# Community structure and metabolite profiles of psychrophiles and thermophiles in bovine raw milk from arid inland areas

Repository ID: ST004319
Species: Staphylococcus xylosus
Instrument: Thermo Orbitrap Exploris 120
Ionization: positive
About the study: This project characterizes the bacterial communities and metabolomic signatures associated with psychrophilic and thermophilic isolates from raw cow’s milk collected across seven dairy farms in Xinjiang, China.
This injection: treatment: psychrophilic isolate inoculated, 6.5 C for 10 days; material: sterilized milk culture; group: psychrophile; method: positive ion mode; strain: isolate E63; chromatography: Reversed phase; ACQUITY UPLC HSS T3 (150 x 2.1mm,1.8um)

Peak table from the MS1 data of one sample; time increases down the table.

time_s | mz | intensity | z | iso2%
324 | 225.1108 | 5.8e4 | - | -
324 | 294.2047 | 5.3e4 | - | -
324 | 528.2647 | 4.9e4 | - | -
325 | 262.1783 | 2.2e5 | 1 | -
325 | 272.2226 | 1.7e5 | 1 | -
325 | 240.1963 | 1.3e5 | - | -
325 | 192.1386 | 1.2e5 | - | -
325 | 165.0913 | 8.7e4 | - | -
325 | 360.2681 | 4.6e4 | - | -
325 | 419.1668 | 4.3e4 | - | -
325 | 200.1649 | 6.2e4 | - | -
326 | 531.2589 | 4.9e4 | - | -
326 | 539.2630 | 4.3e4 | - | -
326 | 273.2988 | 8.3e4 | - | -
326 | 390.3589 | 5.6e4 | - | -
326 | 149.9882 | 4.3e4 | - | -
326 | 346.3322 | 2.7e5 | 1 | -
326 | 509.2769 | 2.4e5 | 1 | -
326 | 480.2450 | 1.6e5 | 1 | -
326 | 463.2183 | 9.2e4 | - | -
326 | 508.2762 | 6.7e4 | - | -
327 | 214.1231 | 7.4e4 | - | -
327 | 554.2355 | 1.5e5 | 1 | -
327 | 576.2177 | 9.5e4 | 1 | -
327 | 112.5200 | 9.2e4 | - | -
327 | 330.3008 | 9.1e4 | - | -
327 | 298.2747 | 4.9e4 | - | -
327 | 323.4931 | 1.2e5 | - | -
327 | 214.2534 | 1.0e5 | - | -
327 | 321.5855 | 1.0e5 | 3 | -
327 | 258.2433 | 5.3e4 | - | -
327 | 266.1733 | 4.8e4 | - | -
328 | 269.2118 | 1.5e5 | - | -
328 | 419.3375 | 9.3e4 | 1 | -
328 | 181.1227 | 8.3e4 | - | -
328 | 847.7002 | 7.7e4 | - | -
328 | 309.2053 | 5.6e4 | - | -
328 | 293.1013 | 5.0e4 | - | -
328 | 251.2011 | 4.6e4 | - | -
328 | 901.5501 | 1.2e5 | 1 | -
328 | 879.5679 | 7.2e4 | 1 | -
328 | 440.2875 | 5.0e4 | 2 | -
329 | 225.0610 | 6.4e4 | - | -
329 | 327.1422 | 2.8e5 | 1 | -
329 | 242.2848 | 1.8e5 | 1 | -
329 | 401.2965 | 1.2e5 | 2 | -
329 | 403.2942 | 9.3e4 | - | -
329 | 224.0632 | 9.2e4 | - | -
329 | 424.3223 | 5.7e4 | - | -
329 | 259.1545 | 5.7e4 | - | -
329 | 381.3121 | 5.1e4 | - | -
329 | 305.1600 | 1.8e5 | 1 | -
329 | 175.1121 | 1.1e5 | - | -
329 | 355.1371 | 4.7e4 | - | -
330 | 185.0812 | 5.0e4 | - | -
330 | 252.1387 | 5.9e4 | - | -
330 | 386.2545 | 5.0e4 | - | -
330 | 391.2100 | 1.6e5 | 1 | -
330 | 229.0686 | 4.9e4 | - | -
330 | 113.9638 | 4.4e5 | - | -
330 | 321.1467 | 1.1e5 | - | -
331 | 255.1596 | 1.3e5 | - | -
331 | 286.3110 | 1.6e5 | 1 | -
331 | 362.3272 | 1.0e5 | - | -
331 | 847.4994 | 9.6e4 | - | -
331 | 344.3166 | 6.0e4 | - | -
331 | 374.2717 | 9.3e4 | 3 | -
331 | 112.5199 | 7.8e4 | - | -
331 | 326.1642 | 5.0e4 | - | -
332 | 346.2959 | 2.7e5 | 1 | -
332 | 179.1069 | 8.6e4 | - | -
332 | 847.9010 | 6.8e4 | - | -
332 | 113.9638 | 4.3e5 | - | -
332 | 357.2795 | 1.5e5 | 1 | -
332 | 368.3141 | 9.5e4 | - | -
332 | 228.2690 | 8.1e4 | - | -
332 | 687.2482 | 4.3e4 | - | -
332 | 665.2670 | 6.3e4 | - | -
332 | 102.0915 | 4.6e4 | - | -
332 | 359.2411 | 6.3e4 | - | -
332 | 430.6538 | 6.0e4 | - | -
332 | 350.2514 | 4.3e4 | - | -
333 | 390.3587 | 1.9e5 | 1 | -
333 | 327.1057 | 1.2e5 | - | -
333 | 210.1857 | 6.5e4 | - | -
333 | 308.2954 | 4.3e4 | - | -
334 | 262.2534 | 9.7e4 | - | -
334 | 238.1078 | 6.1e4 | - | -
334 | 211.0870 | 5.3e4 | - | -
334 | 293.2114 | 5.0e4 | - | -
334 | 258.2431 | 4.7e4 | - | -
334 | 225.1489 | 4.3e5 | 1 | -
334 | 483.1956 | 7.7e4 | - | -
334 | 381.3122 | 6.4e4 | - | -
334 | 416.1559 | 5.9e4 | - | -
334 | 418.3172 | 5.7e4 | - | -
334 | 399.3481 | 5.5e4 | - | -
334 | 427.3786 | 4.5e4 | - | -
334 | 383.1837 | 4.4e4 | - | -
334 | 429.1877 | 4.4e4 | - | -
334 | 349.0693 | 4.3e4 | - | -
334 | 319.0582 | 4.0e5 | 1 | -
334 | 403.2938 | 1.6e5 | 1 | -
334 | 315.2151 | 8.5e4 | - | -
334 | 429.2228 | 7.5e4 | - | -
334 | 293.2327 | 6.1e4 | - | -
334 | 123.0919 | 4.6e4 | - | -
334 | 402.3219 | 4.3e4 | - | -
335 | 214.2533 | 2.4e5 | 1 | -
335 | 271.2272 | 1.7e5 | 1 | -
335 | 316.3026 | 1.5e5 | - | -
335 | 186.9813 | 1.4e5 | - | -
335 | 316.3409 | 1.2e5 | - | -
335 | 316.3531 | 7.1e4 | - | -
335 | 326.1912 | 4.9e4 | - | -
335 | 253.2166 | 8.9e4 | - | -
335 | 315.1232 | 4.3e4 | - | -
335 | 384.3116 | 1.2e5 | - | -
335 | 454.1121 | 5.3e4 | - | -
335 | 315.6320 | 4.4e4 | - | -
336 | 461.2138 | 2.5e5 | 1 | -
336 | 353.1731 | 4.8e4 | - | -
336 | 297.1679 | 3.0e5 | 1 | -
336 | 300.2902 | 1.8e5 | - | -
336 | 275.1857 | 1.3e5 | - | -
336 | 384.1297 | 6.3e4 | - | -
336 | 302.2697 | 3.4e5 | - | -
336 | 360.6149 | 5.6e4 | - | -
336 | 312.2903 | 5.5e4 | - | -
336 | 497.1795 | 4.3e4 | - | -
336 | 158.9862 | 6.5e4 | - | -
337 | 112.5199 | 1.1e5 | - | -
337 | 280.1890 | 6.6e4 | - | -
337 | 299.1839 | 5.6e4 | - | -
337 | 435.2530 | 4.6e4 | - | -
337 | 264.1939 | 1.8e5 | - | -
337 | 634.9097 | 1.4e5 | 2 | -
337 | 265.1052 | 1.4e5 | - | -
337 | 453.3368 | 6.5e4 | - | -
337 | 425.2155 | 5.4e4 | - | -
337 | 258.2068 | 5.1e4 | - | -
337 | 328.2850 | 4.3e4 | - | -
337 | 249.2066 | 7.8e4 | - | -
337 | 321.2277 | 5.0e4 | - | -
338 | 522.3564 | 1.5e5 | - | -
338 | 343.2101 | 1.3e5 | - | -
338 | 277.1801 | 1.1e5 | - | -
338 | 516.8543 | 9.0e4 | 2 | -
338 | 344.2806 | 8.8e4 | - | -
338 | 117.9597 | 6.0e4 | - | -
338 | 787.4544 | 6.0e4 | 2 | -
338 | 271.1886 | 3.1e5 | 1 | -
338 | 242.2120 | 2.2e5 | 1 | -
338 | 125.0904 | 1.4e5 | - | -
338 | 306.2430 | 1.1e5 | - | -
338 | 333.0762 | 7.5e4 | - | -
338 | 171.1383 | 5.5e4 | - | -
338 | 156.1205 | 5.1e4 | - | -
338 | 565.1839 | 4.8e4 | - | -
338 | 141.9938 | 4.7e4 | - | -
338 | 600.5080 | 4.6e4 | - | -
338 | 104.0708 | 4.4e4 | - | -
338 | 360.3479 | 3.6e5 | 1 | -
338 | 433.3531 | 1.4e5 | - | -
338 | 725.5957 | 5.1e4 | - | -
338 | 352.1242 | 4.4e4 | - | -
338 | 184.9858 | 3.2e5 | 1 | -
338 | 248.1143 | 2.3e5 | - | -
338 | 256.3004 | 9.9e4 | - | -
338 | 282.2796 | 6.5e4 | - | -
338 | 549.2551 | 6.3e4 | - | -
338 | 201.9726 | 4.8e4 | - | -
338 | 330.7521 | 4.7e4 | - | -
339 | 571.2373 | 4.0e5 | 1 | -
339 | 224.1075 | 3.1e5 | 1 | -
339 | 286.2745 | 1.2e5 | - | -
339 | 101.5088 | 9.5e4 | - | -
339 | 566.2815 | 9.2e4 | - | -
339 | 759.2235 | 4.7e4 | - | -
339 | 238.1232 | 2.2e5 | 1 | -
339 | 393.6195 | 7.1e4 | - | -
339 | 120.0269 | 5.5e4 | - | -
339 | 178.1230 | 5.3e4 | - | -
339 | 668.1789 | 5.0e4 | - | -
339 | 519.8217 | 1.4e5 | - | -
339 | 235.1697 | 5.9e4 | - | -
339 | 594.3129 | 5.2e4 | - | -
340 | 399.8514 | 5.0e4 | - | -
340 | 415.2121 | 3.1e5 | 1 | -
340 | 156.9909 | 1.1e5 | - | -
340 | 679.2833 | 9.9e4 | - | -
340 | 162.9677 | 9.1e4 | - | -
340 | 266.1545 | 8.6e4 | - | -
340 | 432.2380 | 7.3e4 | - | -
340 | 263.1629 | 7.0e4 | - | -
340 | 185.9974 | 4.8e4 | - | -
340 | 496.3409 | 4.7e4 | - | -
340 | 161.9699 | 4.6e4 | - | -
340 | 460.2706 | 1.4e5 | - | -
340 | 360.6147 | 6.3e4 | - | -
